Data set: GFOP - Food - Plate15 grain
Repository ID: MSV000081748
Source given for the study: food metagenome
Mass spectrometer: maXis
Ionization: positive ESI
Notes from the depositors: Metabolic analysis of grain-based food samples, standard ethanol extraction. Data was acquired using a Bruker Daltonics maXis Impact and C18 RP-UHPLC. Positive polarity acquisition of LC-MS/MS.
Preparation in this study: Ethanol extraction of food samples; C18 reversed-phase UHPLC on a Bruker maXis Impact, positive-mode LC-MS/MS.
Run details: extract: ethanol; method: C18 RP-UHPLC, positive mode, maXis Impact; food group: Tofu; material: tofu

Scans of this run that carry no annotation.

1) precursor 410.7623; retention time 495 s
n | MZ | Height [%]
----- | ----- | -----
1 | 337.2051 | 100
2 | 338.2068 | 24
3 | 319.1933 | 14
4 | 184.0727 | 14
5 | 355.2183 | 13
6 | 339.2125 | 10
7 | 125.0006 | 8
8 | 163.0144 | 7
9 | 180.9553 | 7
10 | 320.1963 | 6
11 | 181.0214 | 4
12 | 216.9787 | 4
13 | 110.9756 | 3

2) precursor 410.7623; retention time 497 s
n | MZ | Height [%]
----- | ----- | -----
1 | 337.2065 | 100
2 | 338.2083 | 19
3 | 319.1953 | 16
4 | 184.0730 | 11
5 | 355.2135 | 11
6 | 163.0171 | 8
7 | 356.2198 | 7
8 | 86.0969 | 6
9 | 339.2200 | 6
10 | 125.0008 | 5
11 | 216.9795 | 5
12 | 357.2250 | 4
13 | 133.1010 | 3
14 | 360.2157 | 3
15 | 335.1876 | 3

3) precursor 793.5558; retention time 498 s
n | MZ | Height [%]
----- | ----- | -----
1 | 184.0730 | 100
2 | 146.9818 | 13
3 | 782.5712 | 9
4 | 745.4800 | 9
5 | 621.4828 | 9
6 | 185.0750 | 7
7 | 783.5746 | 7
8 | 599.5014 | 5
9 | 746.4786 | 5
10 | 502.3300 | 5
11 | 622.4944 | 4

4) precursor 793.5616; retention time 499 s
n | MZ | Height [%]
----- | ----- | -----
1 | 184.0731 | 100
2 | 146.9814 | 12
3 | 782.5704 | 10
4 | 621.4847 | 9
5 | 745.4764 | 9
6 | 185.0768 | 6
7 | 502.3276 | 5
8 | 599.5070 | 5
9 | 783.5720 | 5
10 | 746.4831 | 4
11 | 622.4854 | 3

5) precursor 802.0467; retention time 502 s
n | MZ | Height [%]
----- | ----- | -----
1 | 621.4850 | 100
2 | 146.9816 | 95
3 | 745.4778 | 93
4 | 184.0733 | 48
5 | 599.5038 | 41
6 | 622.4875 | 37
7 | 746.4786 | 35
8 | 600.5043 | 15
9 | 502.3265 | 12
10 | 465.2360 | 9
11 | 86.0964 | 9
12 | 747.4881 | 8
13 | 164.9923 | 8
14 | 623.4955 | 8
15 | 263.2367 | 5
16 | 601.5115 | 4
17 | 524.3128 | 4

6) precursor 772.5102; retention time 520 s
n | MZ | Height [%]
----- | ----- | -----
1 | 184.0733 | 100
2 | 613.4854 | 47
3 | 491.3728 | 20
4 | 531.4034 | 19
5 | 614.4861 | 18
6 | 595.4696 | 16
7 | 337.2718 | 16
8 | 631.4953 | 15
9 | 532.4053 | 14
10 | 632.5032 | 13
11 | 146.9812 | 11
12 | 306.2795 | 10
13 | 719.4703 | 9
14 | 615.4924 | 8
15 | 573.4840 | 8
16 | 351.2513 | 8
17 | 277.2198 | 7
18 | 263.2360 | 6

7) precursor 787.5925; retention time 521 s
n | MZ | Height [%]
----- | ----- | -----
1 | 184.0732 | 100
2 | 185.0764 | 18
3 | 784.5789 | 10
4 | 186.0778 | 6
5 | 785.5839 | 4

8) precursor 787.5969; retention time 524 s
n | MZ | Height [%]
----- | ----- | -----
1 | 184.0733 | 100
2 | 185.0764 | 18
3 | 784.5785 | 10
4 | 186.0780 | 6
5 | 785.5840 | 4

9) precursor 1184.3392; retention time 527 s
n | MZ | Height [%]
----- | ----- | -----
1 | 184.0729 | 100
2 | 804.5501 | 67
3 | 782.5673 | 50
4 | 805.5547 | 35
5 | 783.5743 | 26
6 | 745.4768 | 17
7 | 621.4861 | 12
8 | 146.9822 | 10
9 | 806.5617 | 10
10 | 784.5809 | 8
11 | 746.4788 | 8
12 | 807.5649 | 5
13 | 185.0768 | 5
14 | 622.4882 | 5
15 | 599.5031 | 4
16 | 747.4937 | 4
17 | 86.0966 | 4
18 | 778.5409 | 3

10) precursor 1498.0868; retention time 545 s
n | MZ | Height [%]
----- | ----- | -----
1 | 782.5699 | 100
2 | 184.0734 | 81
3 | 783.5735 | 47
4 | 784.5787 | 15
5 | 185.0764 | 4
6 | 785.5803 | 3

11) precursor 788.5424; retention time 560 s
n | MZ | Height [%]
----- | ----- | -----
1 | 184.0733 | 100
2 | 185.0764 | 22
3 | 186.0781 | 13
4 | 785.5816 | 8
5 | 784.5785 | 4

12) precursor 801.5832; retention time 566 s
n | MZ | Height [%]
----- | ----- | -----
1 | 184.0731 | 100
2 | 621.4854 | 11
3 | 146.9819 | 10
4 | 745.4789 | 10
5 | 185.0765 | 8
6 | 801.5847 | 5
7 | 599.5045 | 5
8 | 622.4870 | 3

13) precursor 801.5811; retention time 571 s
n | MZ | Height [%]
----- | ----- | -----
1 | 184.0733 | 100
2 | 621.4865 | 16
3 | 146.9816 | 16
4 | 745.4780 | 15
5 | 185.0767 | 8
6 | 599.5045 | 6
7 | 746.4836 | 5
8 | 622.4921 | 5
9 | 801.5847 | 4
10 | 798.5580 | 4

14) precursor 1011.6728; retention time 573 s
n | MZ | Height [%]
----- | ----- | -----
1 | 1011.6722 | 100
2 | 1009.6594 | 53
3 | 1008.6495 | 13
4 | 1007.6376 | 9
5 | 277.2157 | 6
6 | 293.2130 | 5
7 | 294.2126 | 4
8 | 701.4625 | 4
9 | 545.3832 | 3
10 | 423.2763 | 3
11 | 275.1978 | 3
12 | 644.4560 | 2
13 | 561.3862 | 2
14 | 184.0732 | 2
15 | 307.2632 | 2
16 | 522.3537 | 2
17 | 643.4729 | 2
18 | 563.3837 | 2

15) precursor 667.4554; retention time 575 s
n | MZ | Height [%]
----- | ----- | -----
1 | 667.4545 | 100
2 | 317.2073 | 12
3 | 664.4854 | 11
4 | 373.2372 | 9
5 | 665.4947 | 6
6 | 277.2131 | 3
7 | 318.2189 | 3
8 | 351.2557 | 3
9 | 351.2179 | 3
10 | 311.2917 | 3
11 | 573.4858 | 2
12 | 374.2420 | 2

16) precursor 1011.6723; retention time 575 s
n | MZ | Height [%]
----- | ----- | -----
1 | 1011.6741 | 100
2 | 1009.6567 | 77
3 | 1008.6447 | 14
4 | 1007.6436 | 12
5 | 293.2118 | 5
6 | 505.3542 | 4
7 | 701.4625 | 4
8 | 277.2141 | 3
9 | 351.2495 | 3
10 | 275.1986 | 3
11 | 307.2597 | 3
12 | 259.2091 | 3
13 | 291.1957 | 3
14 | 561.3734 | 2

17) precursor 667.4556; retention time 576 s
n | MZ | Height [%]
----- | ----- | -----
1 | 667.4543 | 100
2 | 664.4796 | 21
3 | 317.2118 | 13
4 | 335.2661 | 12
5 | 373.2375 | 12
6 | 665.4555 | 10
7 | 318.2154 | 5
8 | 277.2215 | 5

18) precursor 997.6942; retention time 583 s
n | MZ | Height [%]
----- | ----- | -----
1 | 997.6923 | 100
2 | 995.6789 | 38
3 | 994.6682 | 20
4 | 993.6630 | 14
5 | 277.2169 | 5
6 | 546.3883 | 2
7 | 628.4667 | 2
8 | 685.4648 | 2
9 | 293.2074 | 2
10 | 505.3501 | 2
11 | 667.4563 | 2
12 | 629.4774 | 2
13 | 179.1425 | 1
14 | 631.4930 | 1
15 | 278.2193 | 1
16 | 627.4625 | 1
17 | 545.3781 | 1
18 | 686.4664 | 1

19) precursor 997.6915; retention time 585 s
n | MZ | Height [%]
----- | ----- | -----
1 | 997.6951 | 100
2 | 995.6786 | 55
3 | 994.6649 | 22
4 | 993.6618 | 18
5 | 277.2146 | 4
6 | 278.2185 | 3
7 | 546.3896 | 3
8 | 506.3495 | 2
9 | 685.4693 | 2
10 | 628.4659 | 2
11 | 179.1452 | 2
12 | 505.3497 | 2
13 | 547.3915 | 2
14 | 545.3767 | 2

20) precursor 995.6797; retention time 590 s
n | MZ | Height [%]
----- | ----- | -----
1 | 995.6785 | 100
2 | 993.6653 | 59
3 | 992.6557 | 13
4 | 277.2161 | 10
5 | 991.6472 | 10
6 | 293.2089 | 4
7 | 545.3849 | 3
8 | 683.4467 | 3
9 | 685.4654 | 3
10 | 505.3489 | 2
11 | 307.2602 | 2
12 | 278.2187 | 2
13 | 628.4702 | 2
14 | 644.4628 | 2
15 | 627.4536 | 2

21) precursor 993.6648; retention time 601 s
n | MZ | Height [%]
----- | ----- | -----
1 | 993.6626 | 100
2 | 991.6458 | 80
3 | 277.2183 | 12
4 | 293.2103 | 10
5 | 545.3843 | 8
6 | 990.6296 | 7
7 | 989.6273 | 6
8 | 307.2632 | 5
9 | 294.2188 | 4
10 | 683.4438 | 4
11 | 351.2534 | 4
12 | 275.2010 | 4
13 | 627.4628 | 4
14 | 151.1133 | 4
15 | 546.3906 | 4
16 | 645.4734 | 4
17 | 521.3432 | 3
18 | 643.4586 | 3

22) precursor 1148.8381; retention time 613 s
n | MZ | Height [%]
----- | ----- | -----
1 | 184.0731 | 100
2 | 780.5514 | 71
3 | 758.5698 | 52
4 | 781.5541 | 30
5 | 759.5731 | 24
6 | 721.4794 | 19
7 | 597.4872 | 9
8 | 722.4836 | 9
9 | 760.5743 | 7
10 | 146.9809 | 7
11 | 782.5571 | 7
12 | 185.0752 | 4
13 | 598.4874 | 3
14 | 575.5051 | 3

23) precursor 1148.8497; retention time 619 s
n | MZ | Height [%]
----- | ----- | -----
1 | 184.0731 | 100
2 | 780.5522 | 73
3 | 758.5692 | 55
4 | 781.5547 | 32
5 | 759.5746 | 21
6 | 721.4797 | 18
7 | 597.4878 | 10
8 | 782.5577 | 9
9 | 722.4839 | 7
10 | 760.5778 | 6
11 | 185.0775 | 6
12 | 146.9829 | 6
13 | 598.4864 | 5

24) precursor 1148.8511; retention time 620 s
n | MZ | Height [%]
----- | ----- | -----
1 | 184.0732 | 100
2 | 780.5525 | 73
3 | 758.5693 | 57
4 | 781.5546 | 35
5 | 759.5751 | 24
6 | 721.4797 | 20
7 | 146.9824 | 11
8 | 597.4839 | 9
9 | 782.5576 | 8
10 | 760.5766 | 7
11 | 722.4810 | 7
12 | 185.0767 | 7
13 | 575.5085 | 4
14 | 598.4868 | 3
15 | 307.2636 | 3

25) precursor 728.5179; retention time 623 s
n | MZ | Height [%]
----- | ----- | -----
1 | 184.0732 | 100
2 | 589.5181 | 17
3 | 585.4871 | 14
4 | 590.5237 | 9
5 | 586.4908 | 8
6 | 728.5275 | 7
7 | 185.0760 | 6

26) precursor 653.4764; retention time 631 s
n | MZ | Height [%]
----- | ----- | -----
1 | 653.4759 | 100
2 | 317.2100 | 16
3 | 373.2369 | 5
4 | 318.2129 | 4
5 | 337.2760 | 3
6 | 319.2193 | 3
7 | 184.0698 | 3
8 | 634.6089 | 2
9 | 95.0883 | 2

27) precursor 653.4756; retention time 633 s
n | MZ | Height [%]
----- | ----- | -----
1 | 653.4749 | 100
2 | 317.2076 | 16
3 | 373.2364 | 12
4 | 184.0711 | 4
5 | 337.2728 | 4
6 | 318.2115 | 3

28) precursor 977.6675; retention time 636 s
n | MZ | Height [%]
----- | ----- | -----
1 | 977.6693 | 100
2 | 975.6519 | 32
3 | 307.2645 | 10
4 | 277.2154 | 6
5 | 974.7066 | 5
6 | 974.6494 | 5
7 | 293.2133 | 4
8 | 973.6841 | 4
9 | 629.4748 | 4
10 | 665.4465 | 4
11 | 683.4480 | 3
12 | 667.4516 | 3
13 | 545.3881 | 2
14 | 627.4619 | 2
15 | 351.2549 | 2
16 | 133.0883 | 2
17 | 308.2705 | 2
18 | 278.2229 | 2

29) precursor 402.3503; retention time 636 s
n | MZ | Height [%]
----- | ----- | -----
1 | 137.0589 | 100
2 | 177.0915 | 72
3 | 402.3486 | 49
4 | 138.0668 | 46
5 | 136.0514 | 31
6 | 150.0674 | 16
7 | 178.0936 | 12
8 | 163.0745 | 12
9 | 149.0945 | 6
10 | 139.0674 | 6
11 | 149.0597 | 5
12 | 191.1022 | 4
13 | 151.0737 | 4
14 | 121.0640 | 4
15 | 108.0588 | 4
16 | 135.0786 | 3
17 | 107.0481 | 3
18 | 109.0637 | 3

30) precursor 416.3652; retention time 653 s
n | MZ | Height [%]
----- | ----- | -----
1 | 151.0753 | 100
2 | 416.3650 | 22
3 | 191.1064 | 19
4 | 152.0780 | 12
5 | 150.0658 | 11
6 | 177.0912 | 5
7 | 205.1257 | 5
8 | 164.0838 | 5
9 | 173.0959 | 4

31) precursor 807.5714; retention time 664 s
n | MZ | Height [%]
----- | ----- | -----
1 | 146.9815 | 100
2 | 747.4927 | 75
3 | 623.5023 | 62
4 | 807.5708 | 37
5 | 601.5186 | 29
6 | 748.4957 | 28
7 | 624.5029 | 25
8 | 804.5391 | 15
9 | 745.4763 | 14
10 | 621.4798 | 12
11 | 620.4681 | 12
12 | 749.4999 | 12
13 | 184.0734 | 11
14 | 602.5222 | 10
15 | 164.9915 | 9
16 | 625.5172 | 9
17 | 744.4682 | 8
18 | 805.5452 | 8

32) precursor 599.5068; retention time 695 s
n | MZ | Height [%]
----- | ----- | -----
1 | 599.5049 | 100
2 | 263.2410 | 15
3 | 123.1161 | 14
4 | 109.1015 | 12
5 | 95.0849 | 10
6 | 135.1166 | 10
7 | 81.0730 | 9
8 | 163.1465 | 7
9 | 149.1320 | 6
10 | 147.1168 | 5
11 | 245.2256 | 5
12 | 79.0559 | 5
13 | 264.2419 | 5
14 | 175.1464 | 5
15 | 137.1340 | 5

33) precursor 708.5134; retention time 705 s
n | MZ | Height [%]
----- | ----- | -----
1 | 607.3903 | 100
2 | 551.3292 | 91
3 | 663.4530 | 85
4 | 495.2667 | 71
5 | 608.3951 | 52
6 | 664.4567 | 50
7 | 552.3310 | 33
8 | 496.2704 | 22
9 | 609.3995 | 10
10 | 439.2033 | 10
11 | 665.4619 | 8
12 | 553.3359 | 8
13 | 663.3754 | 5
14 | 497.2763 | 4
15 | 708.5071 | 4

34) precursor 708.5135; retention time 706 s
n | MZ | Height [%]
----- | ----- | -----
1 | 607.3925 | 100
2 | 663.4538 | 89
3 | 551.3290 | 88
4 | 495.2674 | 66
5 | 664.4589 | 51
6 | 608.3948 | 44
7 | 552.3323 | 35
8 | 496.2693 | 25
9 | 439.2031 | 11
10 | 665.4670 | 8
11 | 553.3352 | 8
12 | 609.4001 | 8
13 | 497.2743 | 4
14 | 708.5145 | 3

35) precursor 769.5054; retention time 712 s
n | MZ | Height [%]
----- | ----- | -----
1 | 195.0032 | 100
2 | 769.4984 | 27
3 | 575.5083 | 21
4 | 597.4864 | 9
5 | 196.0079 | 8
6 | 576.5070 | 7
7 | 184.0708 | 4
8 | 598.4938 | 3

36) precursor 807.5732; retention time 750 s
n | MZ | Height [%]
----- | ----- | -----
1 | 146.9811 | 100
2 | 623.4999 | 64
3 | 747.4930 | 55
4 | 807.5707 | 47
5 | 624.5106 | 22
6 | 601.5190 | 20
7 | 748.4982 | 20
8 | 625.5165 | 15
9 | 749.5093 | 13
10 | 602.5256 | 13
11 | 621.4752 | 11
12 | 804.5379 | 10
13 | 626.5225 | 7
14 | 307.2664 | 7
15 | 603.5417 | 7
16 | 86.0963 | 7
17 | 744.4753 | 6
18 | 745.4751 | 6

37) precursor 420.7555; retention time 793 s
n | MZ | Height [%]
----- | ----- | -----
1 | 184.0739 | 100
2 | 163.0160 | 63
3 | 125.0002 | 44
4 | 189.0048 | 42
5 | 174.9893 | 41
6 | 86.0973 | 26
7 | 335.1692 | 22
8 | 140.9853 | 21
9 | 157.0150 | 19
10 | 187.0050 | 17
11 | 185.0110 | 16
12 | 225.0424 | 16
13 | 176.9851 | 15
14 | 181.0230 | 15
15 | 191.0041 | 15
16 | 131.0013 | 15
17 | 333.1514 | 14
18 | 169.0089 | 14
